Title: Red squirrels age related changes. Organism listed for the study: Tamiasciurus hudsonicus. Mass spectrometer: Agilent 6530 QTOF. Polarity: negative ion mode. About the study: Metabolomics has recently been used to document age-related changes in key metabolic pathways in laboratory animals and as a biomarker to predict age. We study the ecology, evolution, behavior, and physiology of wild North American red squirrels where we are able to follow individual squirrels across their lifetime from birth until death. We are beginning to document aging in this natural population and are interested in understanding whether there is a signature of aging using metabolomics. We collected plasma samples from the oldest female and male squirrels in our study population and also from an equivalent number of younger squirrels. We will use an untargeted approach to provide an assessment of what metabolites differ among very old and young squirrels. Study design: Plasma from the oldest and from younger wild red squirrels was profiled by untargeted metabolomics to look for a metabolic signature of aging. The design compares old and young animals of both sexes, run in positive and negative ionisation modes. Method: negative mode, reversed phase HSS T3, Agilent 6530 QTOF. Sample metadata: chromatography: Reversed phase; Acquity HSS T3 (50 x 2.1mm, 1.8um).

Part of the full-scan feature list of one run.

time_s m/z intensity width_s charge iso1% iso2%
1350 616.363 1.9e4 3 1 38 9
1350 441.358 1.2e4 3 1 28 -
1350 457.353 1.1e4 4 1 26 -
1351 436.284 9.7e4 3 1 24 -
1351 554.347 1.0e5 3 1 30 -
1351 544.318 1.5e4 3 - - -
1351 399.274 1.2e4 4 1 30 10
1352 313.236 1.3e4 3 - - -
1353 301.218 2.2e5 3 1 21 2
1353 391.287 5.6e4 16 1 28 -
1353 671.268 3.7e4 3 1 36 36
1353 681.298 2.4e4 3 1 36 -
1353 526.352 1.2e5 3 1 27 -
1353 516.323 1.9e4 3 - - -
1353 758.571 1.6e4 3 1 46 -
1353 913.524 1.4e4 3 - - -
1354 277.218 3.5e5 3 1 18 2
1354 592.362 2.3e4 3 1 34 -
1354 345.205 2.2e4 4 1 23 -
1354 437.328 1.9e4 5 - - -
1354 377.143 1.8e4 4 1 38 -
1354 438.307 1.7e4 3 - - -
1354 485.382 1.2e4 3 1 31 -
1355 465.359 3.5e4 5 1 29 -
1355 518.389 1.1e4 4 - - -
1355 550.353 1.3e4 3 - - -
1356 509.384 1.3e4 8 1 35 -
1356 568.364 2.4e5 3 1 28 6
1356 462.301 4.0e4 3 - - -
1356 558.335 3.4e4 3 1 31 38
1356 417.301 1.5e4 4 1 28 -
1356 636.355 1.3e4 3 1 37 -
1357 480.311 2.6e4 3 - - -
1357 776.582 2.4e4 3 1 49 -
1357 393.299 1.5e4 6 1 23 -
1357 253.218 5.2e5 3 1 16 2
1357 311.169 1.3e5 12 1 19 8
1357 321.205 4.7e4 4 1 19 -
1357 529.424 2.6e4 3 1 33 -
1357 299.223 2.4e4 2 1 18 -
1357 590.366 2.1e4 3 - - -
1357 599.508 1.7e4 4 1 50 17
1357 585.493 1.7e4 4 1 41 -
1357 634.391 1.4e4 4 1 55 -
1357 591.377 1.1e4 4 - - -
1358 130.944 3.7e4 14 1 13 5
1358 100.934 2.6e4 14 1 13 -
1358 353.144 2.2e4 3 1 36 10
1358 372.117 1.7e4 3 1 27 35
1358 381.261 1.2e4 10 1 29 45
1359 552.369 7.3e4 3 1 31 7
1359 367.246 2.2e4 4 1 24 25
1359 542.339 1.3e4 3 1 31 37
1359 365.247 2.3e4 3 - - -
1361 636.352 2.3e4 4 1 33 -
1361 431.317 1.1e4 4 1 28 -
1361 568.364 7.8e5 4 1 30 6
1361 558.335 5.7e4 5 1 30 37
1362 480.311 2.4e5 3 1 25 4
1362 241.217 1.3e4 3 1 17 -
1363 850.598 2.8e4 3 1 56 17
1364 327.234 4.9e5 3 1 23 3
1364 826.598 4.1e4 3 1 49 14
1364 395.221 1.6e4 4 1 25 -
1364 659.507 1.1e4 3 1 47 22
1364 363.209 5.1e4 3 1 25 30
1364 629.456 3.8e4 3 1 42 18
1364 511.400 2.5e4 5 1 29 -
1364 653.456 2.3e4 3 1 44 18
1364 403.158 1.4e4 3 1 39 -
1365 303.234 1.8e6 3 1 21 3
1365 339.210 1.8e5 3 1 20 30
1365 371.222 5.6e4 3 1 22 -
1365 439.348 3.4e4 3 1 28 -
1365 635.511 3.4e4 3 - - -
1365 393.267 3.0e4 2 1 24 -
1365 485.381 1.6e4 2 - - -
1365 361.192 1.5e4 3 1 25 -
1365 666.397 1.2e4 3 1 56 22
1365 422.133 1.2e4 3 1 36 -
1365 311.169 2.8e5 4 1 18 6
1365 443.317 5.1e4 4 1 29 -
1365 465.358 5.1e4 4 - - -
1365 325.238 4.2e4 3 1 19 -
1365 605.455 4.1e4 3 1 39 30
1365 419.317 3.7e4 4 1 28 -
1365 116.928 2.9e4 4 - - -
1365 489.358 2.8e4 3 1 30 -
1365 535.400 2.7e4 5 1 37 -
1365 802.597 1.8e4 3 1 55 17
1365 453.358 1.3e4 6 1 28 -
1365 507.368 1.3e4 3 - - -
1365 401.291 1.2e4 3 1 26 -
1366 279.234 2.8e6 3 1 21 2
1366 315.210 1.8e5 3 1 19 34
1366 347.221 7.4e4 4 1 20 4
1366 398.133 6.8e4 4 1 30 37
1366 581.455 5.0e4 3 1 39 12
1366 611.506 4.8e4 3 1 45 18
1366 379.158 4.4e4 4 1 32 9
